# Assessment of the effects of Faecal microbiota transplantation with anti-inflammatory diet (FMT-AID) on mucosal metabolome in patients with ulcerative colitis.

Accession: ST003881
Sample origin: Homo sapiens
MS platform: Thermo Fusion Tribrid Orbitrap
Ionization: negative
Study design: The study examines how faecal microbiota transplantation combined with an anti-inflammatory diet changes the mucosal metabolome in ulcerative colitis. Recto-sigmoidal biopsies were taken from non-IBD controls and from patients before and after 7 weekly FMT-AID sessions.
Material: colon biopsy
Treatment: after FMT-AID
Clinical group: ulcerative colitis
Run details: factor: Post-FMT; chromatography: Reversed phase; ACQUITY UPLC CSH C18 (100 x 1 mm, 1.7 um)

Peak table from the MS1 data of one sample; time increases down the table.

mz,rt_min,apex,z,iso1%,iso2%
196.9411,2.88,9.0e3,-,-,-
213.8877,2.88,7.9e3,-,-,-
178.8804,2.88,6.9e3,-,-,-
188.9332,2.88,6.8e3,-,-,-
283.9028,2.91,7.5e4,-,-,-
229.0831,2.91,3.0e4,-,-,-
246.8866,2.91,2.3e4,-,-,-
336.0604,2.91,2.3e4,-,-,-
173.0067,2.91,2.1e4,-,-,-
352.8538,2.91,1.8e4,-,-,-
163.9413,2.91,1.5e4,-,-,-
98.0246,2.91,1.4e4,-,-,-
143.9327,2.91,1.3e4,-,-,-
180.9125,2.91,1.1e4,-,-,-
359.8526,2.91,1.1e4,-,-,-
359.8713,2.91,9.6e3,-,-,-
164.8954,2.91,7.9e3,-,-,-
182.0458,2.91,7.3e3,-,-,-
384.9356,2.91,7.3e3,-,-,-
262.9119,2.91,7.1e3,-,-,-
152.9957,2.91,6.2e3,-,-,-
307.8561,2.91,5.6e3,-,-,-
186.9295,2.94,3.6e4,-,-,-
318.0767,2.94,3.6e4,-,-,-
90.9933,2.94,3.2e4,-,-,-
171.0274,2.94,3.0e4,-,-,-
291.8652,2.94,2.3e4,-,-,-
372.9015,2.94,1.6e4,-,-,-
309.8701,2.94,1.5e4,-,-,-
236.9266,2.94,1.3e4,-,-,-
232.9980,2.94,1.2e4,-,-,-
305.9318,2.94,1.1e4,-,-,-
369.8611,2.94,1.1e4,-,-,-
247.9627,2.94,1.0e4,-,-,-
403.8787,2.94,1.0e4,-,-,-
100.0038,2.94,8.7e3,-,-,-
437.8486,2.94,8.0e3,-,-,-
184.9930,2.94,6.7e3,-,-,-
309.8567,2.94,6.3e3,-,-,-
148.9389,2.94,6.0e3,-,-,-
174.9605,2.94,5.8e3,-,-,-
135.9019,2.94,5.7e3,-,-,-
190.9284,2.97,7.2e4,-,-,-
198.9364,2.97,6.1e4,-,-,-
146.9385,2.97,3.1e4,-,-,-
184.9159,2.97,3.0e4,-,-,-
260.9164,2.97,1.7e4,-,-,-
160.8926,2.97,1.3e4,-,-,-
316.8875,2.97,1.1e4,-,-,-
446.9061,2.97,1.1e4,-,-,-
328.9039,2.97,1.0e4,-,-,-
203.9364,2.97,8.6e3,-,-,-
433.8716,2.97,8.3e3,-,-,-
155.8741,2.97,8.2e3,-,-,-
424.8183,2.97,7.1e3,-,-,-
291.8747,2.97,6.6e3,-,-,-
177.0207,2.97,6.6e3,-,-,-
236.8780,2.97,5.4e3,-,-,-
173.9261,3.00,2.5e4,-,-,-
205.9359,3.00,1.9e4,-,-,-
248.9189,3.00,1.5e4,-,-,-
190.8883,3.00,1.2e4,-,-,-
101.9407,3.00,1.2e4,-,-,-
162.9334,3.00,1.1e4,-,-,-
102.9333,3.00,7.9e3,-,-,-
268.8685,3.00,7.5e3,-,-,-
329.8387,3.00,6.2e3,-,-,-
326.9037,3.00,6.1e3,-,-,-
139.0148,3.00,5.8e3,-,-,-
132.8677,3.00,4.8e3,-,-,-
312.0951,3.03,7.0e4,1,11,-
241.8826,3.03,4.2e4,-,-,-
179.9362,3.03,2.4e4,-,-,-
307.8907,3.03,2.1e4,-,-,-
258.9161,3.03,1.6e4,-,-,-
302.0662,3.03,1.4e4,-,-,-
440.8891,3.03,1.2e4,-,-,-
188.8876,3.03,8.9e3,-,-,-
170.9414,3.03,8.7e3,-,-,-
156.0301,3.03,7.3e3,-,-,-
113.0606,3.03,7.3e3,-,-,-
172.0615,3.03,6.5e3,-,-,-
309.8797,3.03,6.4e3,-,-,-
357.8731,3.03,6.1e3,-,-,-
166.9750,3.06,4.9e4,-,-,-
91.0128,3.06,3.0e4,-,-,-
237.0882,3.06,1.7e4,-,-,-
237.9304,3.06,1.1e4,-,-,-
126.9049,3.06,9.9e3,-,-,-
299.9192,3.06,7.6e3,-,-,-
163.0611,3.06,7.5e3,-,-,-
320.8865,3.06,7.0e3,-,-,-
329.0853,3.06,7.0e3,-,-,-
272.9673,3.06,6.1e3,-,-,-
336.8909,3.06,5.5e3,-,-,-
194.9243,3.09,2.1e4,-,-,-
275.9187,3.09,1.8e4,-,-,-
219.9313,3.09,1.1e4,-,-,-
136.0331,3.09,8.5e3,-,-,-
161.8940,3.09,7.9e3,-,-,-
385.8678,3.09,7.3e3,-,-,-
112.9874,3.09,7.1e3,-,-,-
137.0355,3.09,6.5e3,-,-,-
162.0488,3.09,6.0e3,-,-,-
257.0781,3.12,4.4e4,-,-,-
332.1102,3.12,8.7e3,-,-,-
201.1133,3.12,6.9e3,-,-,-
337.8886,3.12,6.0e3,-,-,-
146.0457,3.12,5.5e3,-,-,-
306.0767,3.15,3.4e4,-,-,-
361.0908,3.15,2.5e4,-,-,-
435.1194,3.15,1.7e4,-,-,-
711.0704,3.15,1.1e4,-,-,-
378.0810,3.15,9.9e3,-,-,-
112.0038,3.15,8.2e3,-,-,-
172.9371,3.15,6.4e3,-,-,-
655.1092,3.18,5.7e4,1,29,-
91.0049,3.18,5.5e4,-,-,-
664.0566,3.18,5.0e4,1,29,-
142.9961,3.18,3.0e4,-,-,-
91.0011,3.18,2.3e4,-,-,-
709.1114,3.18,1.6e4,-,-,-
732.0441,3.18,1.4e4,-,-,-
162.9336,3.18,1.3e4,-,-,-
130.0589,3.18,1.2e4,-,-,-
343.9951,3.18,1.1e4,-,-,-
338.0666,3.18,1.1e4,-,-,-
75.0097,3.18,1.0e4,-,-,-
211.0613,3.18,8.8e3,-,-,-
177.0210,3.18,8.8e3,-,-,-
239.9128,3.18,8.3e3,-,-,-
85.0293,3.18,8.0e3,-,-,-
197.9402,3.18,7.3e3,-,-,-
198.8853,3.18,6.2e3,-,-,-
649.0919,3.21,4.8e4,1,28,-
67.9049,3.21,4.6e4,-,-,-
671.0741,3.21,2.0e4,1,25,-
67.9055,3.21,1.3e4,-,-,-
677.0911,3.21,1.3e4,-,-,-
739.0618,3.21,1.0e4,-,-,-
68.0164,3.21,7.8e3,-,-,-
731.0946,3.21,7.6e3,-,-,-
159.0298,3.21,7.1e3,-,-,-
70.3474,3.21,6.0e3,-,-,-
237.0915,3.24,4.0e4,-,-,-
204.9425,3.24,3.5e4,-,-,-
273.0019,3.24,2.7e4,-,-,-
218.0671,3.24,1.1e4,-,-,-
611.1744,3.24,9.1e3,-,-,-
102.9486,3.24,8.2e3,-,-,-
135.9019,3.24,7.1e3,-,-,-
347.0594,3.24,6.8e3,-,-,-
277.0866,3.24,6.6e3,-,-,-
257.0070,3.24,6.0e3,-,-,-
174.9642,3.24,5.6e3,-,-,-
199.0724,3.27,5.3e4,-,-,-
237.9165,3.27,7.3e3,-,-,-
139.0399,3.27,7.0e3,-,-,-
251.1039,3.27,5.6e3,-,-,-
146.9232,3.30,2.7e4,-,-,-
360.9708,3.30,1.3e4,-,-,-
195.0510,3.30,8.5e3,-,-,-
544.2378,3.30,7.8e3,-,-,-
240.8709,3.30,7.8e3,-,-,-
159.9390,3.33,8.5e4,-,-,-
91.0129,3.33,3.9e4,-,-,-
158.9409,3.33,2.0e4,-,-,-
208.9346,3.33,1.3e4,-,-,-
283.9134,3.33,8.2e3,-,-,-
299.9193,3.33,6.8e3,-,-,-
309.8565,3.33,6.0e3,-,-,-
112.0515,3.33,5.9e3,-,-,-
201.9062,3.33,5.6e3,-,-,-
228.9967,3.36,2.8e4,-,-,-
275.8799,3.36,1.8e4,-,-,-
418.9796,3.36,1.7e4,-,-,-
173.5396,3.36,1.2e4,-,-,-
227.8944,3.36,1.0e4,-,-,-
372.9740,3.36,8.9e3,-,-,-
264.1372,3.36,8.7e3,-,-,-
472.1662,3.36,8.6e3,-,-,-
286.9084,3.36,7.3e3,-,-,-
588.0756,3.36,4.8e3,-,-,-
141.0192,3.39,1.4e4,-,-,-
579.0274,3.39,1.2e4,-,-,-
419.9882,3.39,1.2e4,-,-,-
339.9923,3.39,1.1e4,-,-,-
325.9012,3.39,7.5e3,-,-,-
433.8716,3.39,6.4e3,-,-,-
147.0105,3.39,5.5e3,-,-,-
303.0554,3.42,2.4e4,-,-,-
322.0665,3.42,1.4e4,-,-,-
356.8308,3.42,1.0e4,-,-,-
225.1134,3.42,5.8e3,-,-,-
219.0776,3.45,3.5e4,-,-,-
91.0016,3.45,3.0e4,-,-,-
267.0649,3.45,1.7e4,-,-,-
385.0095,3.45,1.4e4,-,-,-
267.1222,3.45,9.7e3,-,-,-
137.0355,3.45,5.6e3,-,-,-
330.0693,3.47,8.0e4,1,11,-
303.0503,3.47,7.8e4,-,-,-
411.9962,3.47,5.5e4,-,-,-
403.0486,3.47,4.9e4,-,-,-
350.0720,3.47,4.6e4,-,-,-
397.0316,3.47,4.5e4,-,-,-
365.0411,3.47,3.9e4,-,-,-
268.0710,3.47,3.7e4,-,-,-
535.1546,3.47,3.3e4,-,-,-
328.0901,3.47,2.9e4,-,-,-
305.0474,3.47,2.6e4,-,-,-
365.0505,3.47,2.0e4,-,-,-
326.0566,3.47,1.9e4,-,-,-
387.0231,3.47,1.8e4,-,-,-
410.0320,3.47,1.6e4,-,-,-
465.0191,3.47,1.5e4,-,-,-
325.0324,3.47,1.5e4,-,-,-
383.1145,3.47,1.4e4,-,-,-
479.9836,3.47,1.4e4,-,-,-
461.9787,3.47,1.3e4,-,-,-
400.2567,3.47,1.1e4,-,-,-
425.9969,3.47,1.1e4,-,-,-
366.9990,3.47,8.9e3,-,-,-
380.0519,3.47,8.8e3,-,-,-
412.0427,3.47,8.6e3,-,-,-
471.0361,3.47,8.6e3,-,-,-
533.0065,3.47,8.4e3,-,-,-
173.5389,3.50,3.2e4,-,-,-
404.0150,3.50,1.9e4,-,-,-
368.9995,3.50,1.9e4,-,-,-
267.0805,3.50,1.0e4,-,-,-
162.9336,3.50,9.9e3,-,-,-
609.0760,3.50,9.6e3,-,-,-
226.9661,3.50,8.2e3,-,-,-
247.9237,3.50,6.2e3,-,-,-
161.0262,3.50,5.9e3,-,-,-
418.0300,3.53,2.0e4,-,-,-
229.8743,3.53,1.4e4,-,-,-
440.9614,3.53,8.6e3,-,-,-
440.0120,3.53,7.9e3,-,-,-
202.1085,3.53,7.5e3,-,-,-
201.0881,3.53,6.8e3,-,-,-
202.0721,3.53,5.7e3,-,-,-
292.1404,3.56,4.7e4,1,16,-
225.8974,3.56,3.0e4,-,-,-
371.9012,3.56,2.2e4,-,-,-
290.1247,3.56,2.0e4,-,-,-
151.0260,3.56,7.2e3,-,-,-
155.0097,3.56,6.8e3,-,-,-
123.0279,3.56,5.4e3,-,-,-
233.9309,3.59,3.6e4,-,-,-
273.0730,3.59,2.5e4,-,-,-
365.8839,3.59,2.3e4,-,-,-
304.0342,3.59,2.1e4,-,-,-
209.9269,3.59,1.5e4,-,-,-
375.8781,3.59,1.4e4,-,-,-
343.0478,3.59,1.4e4,-,-,-
377.0410,3.59,1.3e4,-,-,-
489.2316,3.59,1.3e4,-,-,-
263.0442,3.59,1.0e4,-,-,-
242.1763,3.59,9.5e3,-,-,-
288.1204,3.59,7.5e3,-,-,-
547.1199,3.62,1.8e4,-,-,-
240.0515,3.62,1.2e4,-,-,-
113.0606,3.62,7.1e3,-,-,-
420.8413,3.62,7.1e3,-,-,-
360.1278,3.62,6.9e3,-,-,-
112.9721,3.62,6.7e3,-,-,-
91.0131,3.65,4.7e4,-,-,-
89.0339,3.65,1.5e4,-,-,-
233.9470,3.65,1.3e4,-,-,-
90.9974,3.65,1.1e4,-,-,-
116.9425,3.65,8.8e3,-,-,-
286.9699,3.65,7.1e3,-,-,-
160.0437,3.65,6.7e3,-,-,-
303.9137,3.68,4.4e4,-,-,-
305.0182,3.68,4.4e4,-,-,-
91.0056,3.68,4.2e4,-,-,-
161.9356,3.68,4.0e4,-,-,-
260.0236,3.68,3.5e4,-,-,-
259.1301,3.68,2.7e4,-,-,-
305.0753,3.68,1.4e4,-,-,-
325.8623,3.68,1.2e4,-,-,-
446.9061,3.68,1.0e4,-,-,-
252.9036,3.68,6.7e3,-,-,-
148.9389,3.68,6.6e3,-,-,-
191.0561,3.71,6.2e4,-,-,-
335.8911,3.71,5.1e4,1,12,-
146.9232,3.71,2.7e4,-,-,-
568.3104,3.71,2.5e4,-,-,-
203.9461,3.71,1.8e4,-,-,-
213.0381,3.71,1.5e4,-,-,-
88.0039,3.71,1.3e4,-,-,-
324.0321,3.71,1.3e4,-,-,-
259.0438,3.71,1.3e4,-,-,-
325.9012,3.71,8.8e3,-,-,-
364.1186,3.71,8.1e3,-,-,-
385.8737,3.71,6.7e3,-,-,-
310.9312,3.74,5.7e4,-,-,-
99.0086,3.74,4.4e4,-,-,-
304.9141,3.74,3.9e4,-,-,-
267.0987,3.74,3.4e4,-,-,-
201.1245,3.74,1.7e4,-,-,-
378.0978,3.74,1.7e4,-,-,-
238.0915,3.74,1.2e4,-,-,-
162.9332,3.74,1.1e4,-,-,-
243.9471,3.74,1.0e4,-,-,-
391.0162,3.74,9.4e3,-,-,-
95.0249,3.74,9.0e3,-,-,-
240.9029,3.74,8.4e3,-,-,-
155.0713,3.74,8.2e3,-,-,-
116.9142,3.74,8.2e3,-,-,-
277.8769,3.74,7.1e3,-,-,-
174.9604,3.74,7.0e3,-,-,-
451.1208,3.77,7.8e4,1,18,-
302.0663,3.77,6.5e4,1,12,33
329.0853,3.77,5.6e4,-,-,-
90.9938,3.77,4.3e4,-,-,-
127.0148,3.77,3.7e4,-,-,-
266.0897,3.77,1.2e4,-,-,-
402.1998,3.77,9.0e3,-,-,-
305.0792,3.77,8.6e3,-,-,-
347.1033,3.77,8.6e3,-,-,-
356.1213,3.77,7.9e3,-,-,-
171.9469,3.77,7.7e3,-,-,-
325.0727,3.77,7.3e3,-,-,-
114.0559,3.77,6.6e3,-,-,-
418.0971,3.80,1.6e4,-,-,-
160.0614,3.80,1.1e4,-,-,-
195.9891,3.80,9.3e3,-,-,-
243.0624,3.80,8.4e3,-,-,-
199.0976,3.80,7.4e3,-,-,-
168.0301,3.80,6.7e3,-,-,-
162.9335,3.83,1.3e4,-,-,-
317.0992,3.83,9.0e3,-,-,-
290.9674,3.83,8.2e3,-,-,-
588.0756,3.83,7.8e3,-,-,-
652.1718,3.86,7.5e4,1,27,-
187.1088,3.86,3.1e4,-,-,-
453.0758,3.86,2.6e4,-,-,-
379.0567,3.86,1.7e4,-,-,-
221.0820,3.86,9.9e3,-,-,-
174.0019,3.86,9.0e3,-,-,-
247.0396,3.86,8.6e3,-,-,-
96.9612,3.86,8.3e3,-,-,-
146.0457,3.86,6.4e3,-,-,-
182.0458,3.89,5.6e4,-,-,-
147.0661,3.89,2.7e4,-,-,-
471.0361,3.89,1.4e4,-,-,-
192.0336,3.89,1.1e4,-,-,-
112.0515,3.89,6.7e3,-,-,-
144.0301,3.89,5.7e3,-,-,-
213.0534,3.89,5.2e3,-,-,-
267.0646,3.92,4.2e4,-,-,-
267.0822,3.92,3.4e4,-,-,-
465.0190,3.92,2.8e4,-,-,-
387.0230,3.92,2.8e4,-,-,-
267.0255,3.92,2.7e4,-,-,-
267.0809,3.92,2.1e4,-,-,-
357.1054,3.92,1.9e4,-,-,-
267.0846,3.92,1.7e4,-,-,-
427.0070,3.92,1.6e4,-,-,-
387.0323,3.92,9.2e3,-,-,-
441.0919,3.92,7.8e3,-,-,-
268.0710,3.95,9.4e4,-,-,-
328.0900,3.95,9.1e4,-,-,-
237.0882,3.95,8.7e4,-,-,-
403.0485,3.95,8.4e4,1,13,-
365.0410,3.95,6.5e4,-,-,-
550.1654,3.95,6.2e4,-,-,-
399.1159,3.95,5.4e4,-,-,-
302.1359,3.95,4.9e4,-,-,-
557.1365,3.95,4.8e4,-,-,-
627.0863,3.95,4.6e4,-,-,-
326.0567,3.95,4.5e4,-,-,-
385.0095,3.95,3.6e4,-,-,-
365.0506,3.95,3.5e4,-,-,-
318.0612,3.95,3.2e4,-,-,-
325.0323,3.95,2.7e4,-,-,-
366.9988,3.95,2.5e4,-,-,-
345.0802,3.95,2.4e4,-,-,-
313.0792,3.95,2.4e4,-,-,-
412.0425,3.95,2.3e4,-,-,-
461.9786,3.95,2.1e4,-,-,-
479.9836,3.95,1.9e4,-,-,-
380.0520,3.95,1.8e4,-,-,-
294.1097,3.95,1.8e4,-,-,-
489.2315,3.95,1.6e4,-,-,-
283.0818,3.95,1.4e4,-,-,-
352.0513,3.95,1.3e4,-,-,-
428.0883,3.95,1.2e4,-,-,-
66.7682,3.95,1.2e4,-,-,-
406.9914,3.95,1.2e4,-,-,-
400.0201,3.95,1.0e4,-,-,-
505.1702,3.95,9.1e3,-,-,-
346.0560,3.98,7.0e4,1,10,-
199.0224,3.98,5.8e4,-,-,-
235.0824,3.98,5.5e4,-,-,-
87.0450,3.98,4.9e4,-,-,-
547.1199,3.98,3.2e4,-,-,-
